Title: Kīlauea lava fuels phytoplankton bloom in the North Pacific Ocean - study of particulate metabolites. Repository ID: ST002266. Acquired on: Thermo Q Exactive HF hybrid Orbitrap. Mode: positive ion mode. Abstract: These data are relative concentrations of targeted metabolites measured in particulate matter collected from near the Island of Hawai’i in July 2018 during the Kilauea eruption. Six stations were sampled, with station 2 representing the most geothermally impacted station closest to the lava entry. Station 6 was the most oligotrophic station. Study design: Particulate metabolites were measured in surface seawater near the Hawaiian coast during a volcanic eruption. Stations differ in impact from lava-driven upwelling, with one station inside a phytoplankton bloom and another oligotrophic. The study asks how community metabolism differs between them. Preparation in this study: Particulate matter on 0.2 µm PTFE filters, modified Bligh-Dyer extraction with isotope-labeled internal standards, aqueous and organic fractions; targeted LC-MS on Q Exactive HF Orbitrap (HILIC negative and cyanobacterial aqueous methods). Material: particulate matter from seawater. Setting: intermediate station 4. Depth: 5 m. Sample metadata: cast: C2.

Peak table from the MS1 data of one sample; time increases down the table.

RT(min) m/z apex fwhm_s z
4.97 130.541 4.3e4 3 -
4.97 328.063 4.2e4 4 -
4.97 137.112 4.2e4 2 -
4.97 399.144 3.9e4 3 -
4.98 94.546 1.7e5 5 -
4.98 171.065 6.0e4 4 -
4.98 123.046 5.8e4 2 -
4.98 222.587 5.2e4 5 -
4.98 226.160 4.5e4 4 -
4.98 111.021 5.0e5 9 -
4.98 150.552 6.6e4 3 -
5.00 157.086 5.0e4 4 -
5.00 313.155 4.0e4 3 -
5.01 608.386 1.2e5 3 1
5.02 172.996 3.9e4 3 -
5.02 111.021 5.2e5 3 -
5.02 94.546 1.7e5 8 -
5.02 188.563 1.5e5 3 -
5.02 550.326 6.0e4 2 -
5.03 99.014 4.8e4 9 -
5.03 111.538 4.3e4 5 -
5.03 793.409 3.9e4 3 -
5.04 111.522 5.0e4 3 -
5.05 239.128 4.5e4 5 -
5.08 157.086 4.5e4 4 -
5.09 622.365 9.0e4 2 -
5.09 111.021 4.8e5 2 -
5.09 156.991 2.2e5 8 -
5.11 94.546 1.6e5 3 -
5.12 171.102 4.7e4 3 -
5.14 245.139 1.2e5 2 -
5.14 227.128 6.2e4 3 -
5.14 111.522 5.2e4 7 -
5.14 222.585 5.4e4 13 -
5.14 157.086 5.3e4 3 -
5.15 95.050 7.3e5 3 -
5.15 99.014 4.8e4 5 -
5.15 188.563 1.7e5 2 -
5.16 195.081 2.3e5 6 1
5.16 309.112 1.2e5 3 -
5.16 171.102 7.4e4 4 -
5.16 94.546 1.7e5 5 -
5.16 155.060 9.2e4 3 -
5.16 175.573 6.6e4 3 -
5.16 157.086 5.3e4 3 -
5.17 268.086 1.1e5 3 -
5.17 189.112 5.4e4 3 -
5.17 188.563 1.9e5 3 -
5.17 296.971 1.1e5 259 -
5.17 221.060 5.2e4 3 -
5.18 111.985 1.5e5 447 -
5.19 95.050 8.1e5 4 -
5.19 94.546 1.8e5 4 -
5.20 222.113 1.6e5 646 -
5.20 111.538 4.2e4 8 -
5.20 156.991 2.5e5 3 -
5.20 111.522 6.0e4 2 -
5.21 652.412 3.9e4 4 -
5.23 99.014 5.1e4 7 -
5.23 111.021 5.5e5 1 -
5.23 123.046 9.6e4 15 -
5.23 119.086 3.9e4 15 -
5.24 188.564 2.2e5 6 -
5.24 594.352 5.0e4 2 -
5.25 111.538 4.6e4 4 -
5.26 171.102 4.0e4 8 -
5.26 111.521 4.0e4 7 -
5.26 111.021 5.4e5 2 -
5.28 156.991 2.1e5 3 -
5.28 666.391 4.7e4 2 -
5.29 157.086 4.7e4 3 -
5.30 94.546 1.6e5 8 -
5.31 111.522 6.2e4 10 -
5.32 202.144 7.5e4 3 -
5.32 94.546 1.6e5 4 -
5.32 416.176 5.1e4 3 -
5.33 184.133 8.9e4 3 -
5.34 150.085 1.5e5 4 -
5.34 157.086 4.2e4 3 -
5.34 181.072 4.0e4 13 -
5.35 233.079 1.9e5 3 -
5.35 211.097 1.4e5 3 -
5.35 102.092 1.0e5 49 -
5.36 149.060 3.7e5 3 1
5.36 105.034 7.2e4 3 -
5.36 157.086 4.4e4 4 -
5.37 156.991 2.3e5 5 -
5.37 343.212 4.6e4 3 -
5.37 111.538 4.3e4 7 -
5.38 99.014 4.2e4 8 -
5.38 188.563 1.9e5 2 -
5.39 171.102 4.7e4 4 -
5.40 317.150 4.0e4 3 -
5.40 157.086 4.4e4 4 -
5.41 484.735 4.1e4 3 -
5.42 463.230 5.6e4 2 -
5.42 226.016 4.7e4 4 -
5.42 151.092 1.7e5 3 -
5.43 228.014 4.4e4 3 -
5.43 94.546 1.7e5 7 -
5.45 147.066 4.6e4 3 -
5.45 364.226 4.6e4 2 -
5.47 316.176 1.0e5 3 -
5.47 344.207 5.6e4 3 -
5.48 94.546 1.7e5 5 -
5.48 188.563 1.6e5 2 -
5.48 171.102 4.0e4 5 -
5.49 156.991 2.1e5 2 -
5.49 299.162 5.3e4 3 -
5.51 156.991 2.2e5 5 -
5.51 188.564 1.6e5 2 -
5.53 111.522 4.7e4 3 -
5.54 111.021 5.5e5 9 -
5.55 585.400 5.0e4 2 -
5.55 157.086 4.7e4 5 -
5.55 99.014 4.8e4 7 -
5.56 111.522 5.7e4 4 -
5.56 95.050 5.4e5 2 -
5.57 169.009 6.5e4 118 -
5.58 111.021 4.8e5 2 -
5.58 148.106 6.6e4 5 -
5.58 111.538 4.4e4 15 -
5.58 193.128 8.9e4 3 -
5.60 144.043 1.2e5 303 -
5.60 386.239 5.0e4 3 2
5.61 188.563 1.6e5 7 -
5.61 157.086 4.8e4 8 -
5.61 95.050 5.4e5 3 -
5.61 111.021 4.8e5 2 -
5.61 156.991 2.1e5 3 -
5.63 339.158 1.1e5 3 1
5.63 296.141 4.4e4 3 -
5.64 149.023 3.4e5 14 -
5.66 156.991 2.3e5 2 -
5.66 94.546 1.9e5 14 -
5.66 249.095 1.0e5 3 -
5.66 243.088 5.9e4 3 -
5.67 99.014 4.1e4 4 -
5.67 197.020 3.8e4 30 -
5.68 156.991 2.3e5 3 -
5.68 111.092 5.5e4 5 -
5.69 95.050 5.0e5 2 -
5.69 99.014 4.0e4 3 -
5.69 171.101 3.9e4 3 -
5.70 222.587 4.6e4 3 -
5.70 371.225 4.9e4 2 -
5.72 188.563 1.9e5 5 -
5.74 95.050 6.2e5 5 -
5.74 188.563 2.2e5 6 -
5.75 156.991 2.7e5 3 -
5.75 111.538 4.5e4 10 -
5.75 149.023 3.3e5 11 -
5.75 157.086 5.2e4 2 -
5.76 111.021 7.4e5 4 -
5.76 169.009 6.5e4 19 -
5.76 99.014 5.3e4 5 -
5.76 197.020 4.9e4 8 -
5.78 292.723 7.1e4 2 -
5.78 584.439 4.0e4 2 -
5.78 229.144 4.7e4 3 -
5.79 111.021 5.7e5 3 -
5.79 94.546 1.6e5 8 -
5.80 156.991 2.7e5 3 -
5.80 123.046 1.2e5 34 -
5.80 214.986 4.2e4 7 -
5.81 218.211 6.9e4 60 -
5.81 95.050 5.7e5 4 -
5.82 157.086 4.8e4 5 -
5.82 102.026 4.8e4 91 -
5.82 99.014 4.2e4 3 -
5.83 348.773 6.2e4 3 -
5.84 111.541 2.8e5 123 -
5.85 479.179 3.9e4 2 -
5.86 188.563 1.9e5 5 -
5.87 156.991 2.6e5 4 -
5.87 111.538 4.6e4 5 -
5.88 207.143 6.1e4 3 -
5.88 157.086 4.1e4 3 -
5.89 213.149 4.2e4 4 -
5.90 222.585 6.4e4 6 -
5.91 196.550 6.7e4 4 -
5.91 94.546 1.7e5 11 -
5.91 99.014 8.3e4 4 -
5.91 226.991 6.1e4 3 -
5.91 312.943 5.9e4 6 -
5.91 99.513 5.4e4 3 -
5.91 132.035 4.8e4 9 -
5.91 90.009 4.2e4 12 -
5.92 246.955 9.6e4 3 -
5.92 111.522 9.6e4 5 -
5.92 159.969 8.8e4 4 -
5.92 198.017 4.1e4 4 -
5.92 187.962 4.0e4 2 -
5.92 262.968 3.9e4 3 -
5.92 168.999 3.8e4 8 -
5.92 149.023 3.1e5 2 -
5.92 108.023 8.5e4 3 -
5.92 181.988 7.6e4 4 -
5.92 194.022 7.0e4 4 -
5.92 203.931 5.4e4 3 -
5.92 173.957 4.4e4 6 -
5.92 114.967 4.0e4 5 -
5.93 156.991 5.5e5 4 1
5.93 139.988 4.5e5 4 -
5.93 130.533 2.8e5 4 -
5.93 244.957 1.7e5 3 -
5.93 184.986 1.5e5 4 -
5.93 185.965 1.4e5 3 -
5.93 141.984 1.2e5 3 -
5.93 293.999 1.2e5 4 -
5.93 181.014 1.1e5 4 -
5.93 126.972 1.1e5 4 -
5.93 97.515 8.7e4 3 -
5.93 215.983 8.1e4 4 -
5.93 155.987 7.6e4 4 -
5.93 173.960 6.6e4 5 -
5.93 240.139 6.4e4 52 -
5.93 197.020 6.2e4 5 -
5.93 254.986 4.5e4 3 -
5.93 180.022 4.1e4 3 -
5.93 117.960 4.1e4 3 -
5.93 117.028 7.8e4 4 -
5.93 214.986 7.1e4 4 -
5.93 302.914 5.5e4 4 -
5.93 183.986 5.5e4 4 -
5.93 111.519 5.1e4 5 -
5.93 90.507 4.9e4 6 -
5.93 212.986 4.4e4 2 -
5.93 112.520 4.0e4 2 -
5.93 90.009 3.9e4 10 -
5.94 297.188 1.7e5 4 -
5.94 188.563 1.9e5 2 -
5.95 533.069 9.9e4 3 -
5.95 531.072 7.6e4 3 -
5.96 535.066 4.4e4 2 -
5.97 112.037 4.0e4 6 -
5.97 94.546 1.7e5 9 -
5.98 95.050 4.7e5 5 -
5.99 149.023 3.1e5 6 -
5.99 453.344 2.4e5 3 1
5.99 188.563 1.8e5 6 -
5.99 475.326 6.5e4 3 -
6.00 111.021 6.2e5 4 -
6.00 98.995 9.0e4 354 -
6.03 430.191 5.9e4 2 -
6.04 95.050 4.7e5 4 -
6.05 412.317 4.6e4 3 -
6.06 156.991 2.4e5 2 -
6.06 264.117 2.1e5 2 1
6.06 218.111 4.3e4 3 -
6.07 207.124 1.1e5 4 -
6.08 94.546 1.8e5 10 -
6.08 111.522 7.2e4 9 -
6.09 111.538 4.6e4 8 -
6.09 99.014 4.2e4 6 -
6.10 156.991 2.4e5 4 -
6.10 214.986 4.4e4 3 -
6.12 215.128 4.3e4 3 -
6.12 149.023 3.3e5 7 -
6.14 156.991 2.3e5 1 -
6.14 315.158 3.8e4 2 -
6.14 111.522 4.3e4 1 -
6.15 95.050 5.5e5 5 -
6.17 222.586 6.2e4 13 -
6.17 405.315 4.9e4 3 -
6.17 274.090 4.3e4 20 -
6.18 111.021 5.9e5 1 -
6.18 94.547 1.6e5 11 -
6.18 111.522 6.0e4 1 -
6.18 95.050 5.1e5 3 -
6.18 149.023 3.2e5 7 -
6.18 188.563 2.4e5 11 -
6.18 349.265 1.1e5 3 2
6.18 157.086 4.1e4 2 -
6.19 156.991 2.6e5 6 -
6.20 111.021 5.3e5 2 -
6.20 111.538 6.1e4 7 -
6.21 111.521 4.3e4 6 -
6.21 197.020 4.0e4 6 -
6.22 111.021 5.7e5 3 -
6.22 99.014 4.2e4 5 -
6.23 95.050 4.8e5 3 -
6.23 236.165 2.3e5 4 1
6.26 111.021 5.3e5 1 -
6.26 188.563 1.9e5 1 -
6.28 95.050 4.6e5 3 -
6.28 201.131 1.1e5 59 -
6.28 157.086 3.9e4 4 -
6.29 188.563 2.1e5 9 -
6.29 99.014 4.7e4 5 -
6.30 156.991 2.4e5 5 -
6.31 197.020 4.3e4 6 -
6.31 566.428 4.1e4 2 -
6.31 162.998 4.5e4 135 -
6.32 182.581 4.4e4 3 -
6.32 157.086 4.1e4 5 -
6.32 202.143 6.0e4 61 -
6.32 162.068 5.6e4 2 -
6.32 678.314 5.5e4 2 -
6.32 282.101 4.4e4 2 -
6.33 203.128 6.7e4 3 -
6.33 323.128 6.5e4 2 -
6.33 360.191 5.9e4 3 -
6.33 361.197 5.8e4 3 -
6.33 359.184 4.0e4 2 -
6.33 267.918 3.9e4 193 -
6.33 156.991 2.4e5 4 -
6.33 185.117 4.4e4 5 -
6.33 243.159 4.1e4 2 -
6.34 102.042 4.8e4 5 -
6.35 111.021 6.4e5 12 -
6.35 459.234 4.3e4 2 -
6.36 99.014 5.5e4 2 -
6.37 94.546 2.0e5 11 -
6.37 197.020 4.1e4 1 -
6.38 198.149 2.1e5 3 -
6.38 216.159 1.4e5 3 -
6.38 170.154 4.0e4 3 -
6.39 296.141 1.2e5 3 -
6.39 157.987 3.8e4 81 -
6.39 222.587 5.7e4 12 -
6.39 197.020 4.0e4 6 -
6.43 156.991 2.4e5 5 -
6.44 94.546 2.2e5 12 -
6.47 623.008 6.0e4 3 -
6.47 625.005 5.2e4 2 -
6.49 304.248 4.6e4 9 -
6.49 197.020 4.4e4 6 -
6.49 405.807 1.4e5 3 2
6.49 102.042 4.7e4 9 -
6.49 157.086 4.2e4 3 -
6.51 149.023 3.1e5 7 -
6.51 218.157 2.8e5 59 -
6.51 440.312 1.2e5 3 1
6.51 361.140 4.8e4 2 -
6.51 171.138 4.5e4 4 -
6.52 190.979 4.5e4 55 -
6.52 111.021 6.0e5 6 -
6.52 95.050 4.7e5 33 -
6.52 156.991 2.5e5 6 -
6.52 153.127 4.6e4 4 -
6.53 188.563 2.2e5 3 -
6.53 111.522 6.1e4 14 -
6.54 111.541 3.1e5 53 -
6.54 201.146 7.4e4 56 -
6.54 222.587 6.0e4 14 -
6.56 201.150 1.5e5 59 -
6.56 340.190 7.6e4 3 -
6.56 111.538 4.4e4 9 -
6.57 188.563 2.1e5 5 -
6.57 209.077 6.8e4 55 -
6.58 382.244 6.1e4 2 -
6.58 197.020 4.5e4 4 -
6.58 94.546 2.5e5 12 -
6.58 156.991 2.1e5 2 -
6.58 387.199 4.9e4 3 -
6.59 149.023 3.0e5 7 -
6.59 111.538 4.3e4 6 -
6.60 276.989 3.9e4 310 -
6.61 156.991 2.5e5 1 -
6.61 120.024 1.5e5 13 -
6.61 208.133 5.8e4 14 -
6.62 111.021 5.2e5 1 -
6.63 102.043 4.6e4 18 -
6.63 209.201 4.5e4 27 -
6.63 243.159 4.1e4 2 -
6.64 265.123 6.5e4 3 -
6.66 111.021 5.9e5 5 -
6.67 101.985 9.5e4 369 -
6.67 102.026 4.8e4 28 -
6.67 197.020 4.5e4 5 -
6.68 102.043 3.8e4 4 -
6.68 280.158 2.7e5 2 1
6.68 111.522 5.6e4 8 -
6.69 343.212 3.7e5 3 1
6.69 156.991 2.4e5 2 -
6.69 188.563 2.0e5 4 -
6.70 149.023 2.9e5 8 -
6.70 342.205 6.5e4 3 -
6.70 200.991 6.7e4 157 -
6.70 340.260 4.7e4 2 -
6.71 111.538 5.8e4 7 -
6.72 205.086 7.9e4 3 -
6.74 462.349 7.0e4 2 -
6.75 188.563 1.9e5 6 -
6.75 288.217 1.4e5 3 -
6.75 111.522 5.9e4 5 -
6.75 426.241 3.9e4 2 -
6.75 281.138 3.9e4 3 -
6.76 462.851 3.9e4 2 -
6.76 156.991 2.6e5 7 -
6.76 426.270 1.1e5 2 -
6.76 222.588 6.2e4 14 -
6.76 209.077 5.8e4 11 -
6.76 197.020 5.0e4 3 -
6.78 356.746 5.8e4 2 -
6.79 197.020 4.2e4 2 -
6.79 99.014 4.9e4 8 -
6.80 218.157 1.5e5 7 -
6.80 111.522 6.1e4 9 -
